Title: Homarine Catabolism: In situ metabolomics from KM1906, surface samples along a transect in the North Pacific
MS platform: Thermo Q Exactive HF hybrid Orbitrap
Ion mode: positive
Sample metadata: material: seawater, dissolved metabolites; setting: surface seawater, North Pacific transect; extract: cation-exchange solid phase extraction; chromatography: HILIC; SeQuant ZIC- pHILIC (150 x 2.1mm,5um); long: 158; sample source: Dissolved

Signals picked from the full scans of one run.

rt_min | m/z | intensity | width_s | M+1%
8.47 | 196.081 | 2.0e4 | 64 | -
8.47 | 140.871 | 2.0e4 | 22 | -
8.47 | 154.087 | 1.7e4 | 33 | -
8.47 | 88.022 | 1.6e4 | 28 | -
8.47 | 273.254 | 1.6e4 | 9 | -
8.49 | 152.057 | 6.8e4 | 19 | -
8.49 | 239.128 | 2.0e4 | 11 | -
8.49 | 422.845 | 1.5e4 | 19 | -
8.49 | 68.050 | 1.5e4 | 51 | -
8.50 | 167.922 | 3.8e4 | 23 | -
8.50 | 60.058 | 3.1e4 | 15 | -
8.50 | 318.939 | 1.6e4 | 6 | -
8.52 | 354.052 | 5.3e4 | 189 | -
8.52 | 229.031 | 2.1e4 | 21 | -
8.53 | 142.080 | 2.7e4 | 8 | -
8.53 | 218.063 | 2.3e4 | 29 | -
8.55 | 342.108 | 1.8e4 | 7 | -
8.56 | 144.063 | 2.4e4 | 14 | -
8.58 | 116.053 | 1.9e4 | 35 | -
8.58 | 262.144 | 1.6e4 | 16 | -
8.59 | 180.102 | 2.0e4 | 34 | -
8.59 | 289.249 | 1.8e4 | 59 | -
8.59 | 126.075 | 1.7e4 | 17 | -
8.59 | 198.128 | 1.6e4 | 23 | -
8.59 | 141.955 | 1.6e4 | 14 | -
8.59 | 165.139 | 1.6e4 | 23 | -
8.59 | 262.238 | 1.6e4 | 10 | -
8.59 | 102.067 | 1.5e4 | 38 | -
8.61 | 112.040 | 8.0e4 | 21 | -
8.61 | 108.045 | 1.6e4 | 17 | -
8.62 | 236.150 | 2.0e4 | 21 | -
8.62 | 411.057 | 2.0e4 | 58 | -
8.62 | 136.062 | 1.9e4 | 11 | -
8.62 | 71.069 | 1.7e4 | 9 | -
8.62 | 97.052 | 1.7e4 | 9 | -
8.62 | 320.845 | 1.6e4 | 15 | -
8.62 | 103.132 | 1.5e4 | 30 | -
8.64 | 148.097 | 2.6e4 | 43 | -
8.64 | 85.052 | 2.0e4 | 24 | -
8.64 | 294.076 | 1.7e4 | 19 | -
8.64 | 123.067 | 1.5e4 | 7 | -
8.66 | 202.144 | 1.6e4 | 18 | -
8.67 | 165.058 | 3.0e4 | 16 | -
8.69 | 160.097 | 4.0e4 | 20 | -
8.69 | 142.080 | 2.8e4 | 6 | -
8.69 | 173.092 | 2.1e4 | 18 | -
8.69 | 106.066 | 1.7e4 | 21 | -
8.69 | 137.108 | 1.5e4 | 6 | -
8.70 | 127.140 | 4.0e4 | 19 | -
8.70 | 217.119 | 1.5e4 | 22 | -
8.72 | 286.213 | 1.6e4 | 7 | -
8.73 | 125.131 | 5.8e4 | 18 | -
8.73 | 210.930 | 1.5e4 | 16 | -
8.75 | 141.038 | 4.5e4 | 17 | -
8.76 | 218.212 | 1.8e4 | 17 | -
8.78 | 316.189 | 2.7e4 | 45 | -
8.78 | 275.929 | 1.9e4 | 12 | -
8.78 | 79.125 | 1.8e4 | 17 | -
8.78 | 294.973 | 1.7e4 | 34 | -
8.78 | 122.072 | 1.6e4 | 26 | -
8.78 | 402.885 | 1.6e4 | 7 | -
8.80 | 170.101 | 4.3e4 | 16 | -
8.80 | 445.166 | 1.9e4 | 31 | -
8.80 | 120.066 | 1.9e4 | 21 | -
8.80 | 84.081 | 1.7e4 | 20 | -
8.80 | 239.129 | 1.7e4 | 43 | -
8.81 | 96.958 | 2.3e4 | 36 | -
8.81 | 230.085 | 2.1e4 | 97 | -
8.81 | 314.147 | 2.0e4 | 117 | -
8.81 | 159.065 | 1.9e4 | 71 | -
8.81 | 130.134 | 1.7e4 | 19 | -
8.83 | 200.071 | 4.4e4 | 18 | -
8.83 | 164.982 | 1.7e4 | 40 | -
8.83 | 154.059 | 1.6e4 | 22 | -
8.83 | 107.090 | 1.6e4 | 13 | -
8.84 | 252.025 | 1.8e4 | 20 | -
8.86 | 229.082 | 2.5e4 | 20 | -
8.87 | 107.967 | 3.8e4 | 38 | -
8.89 | 240.919 | 4.4e4 | 29 | -
8.89 | 126.067 | 1.9e4 | 146 | -
8.89 | 101.060 | 1.7e4 | 57 | -
8.89 | 158.097 | 1.5e4 | 27 | -
8.90 | 230.048 | 2.7e4 | 19 | -
8.92 | 162.985 | 2.6e4 | 20 | -
8.92 | 153.102 | 1.5e4 | 15 | -
8.93 | 256.059 | 3.3e4 | 26 | -
8.95 | 127.051 | 4.1e4 | 20 | -
8.95 | 224.128 | 2.3e4 | 23 | -
8.95 | 556.843 | 1.6e4 | 18 | -
8.95 | 223.037 | 1.6e4 | 8 | -
8.95 | 105.069 | 1.5e4 | 17 | -
8.97 | 218.937 | 8.0e4 | 36 | -
8.97 | 144.928 | 6.9e4 | 37 | -
8.97 | 213.060 | 3.2e4 | 20 | -
8.97 | 140.036 | 3.1e4 | 7 | -
8.97 | 116.002 | 1.7e4 | 16 | -
8.97 | 235.042 | 1.5e4 | 18 | -
8.98 | 168.946 | 5.7e4 | 31 | -
8.98 | 378.863 | 3.0e4 | 23 | -
8.98 | 203.956 | 2.4e4 | 24 | -
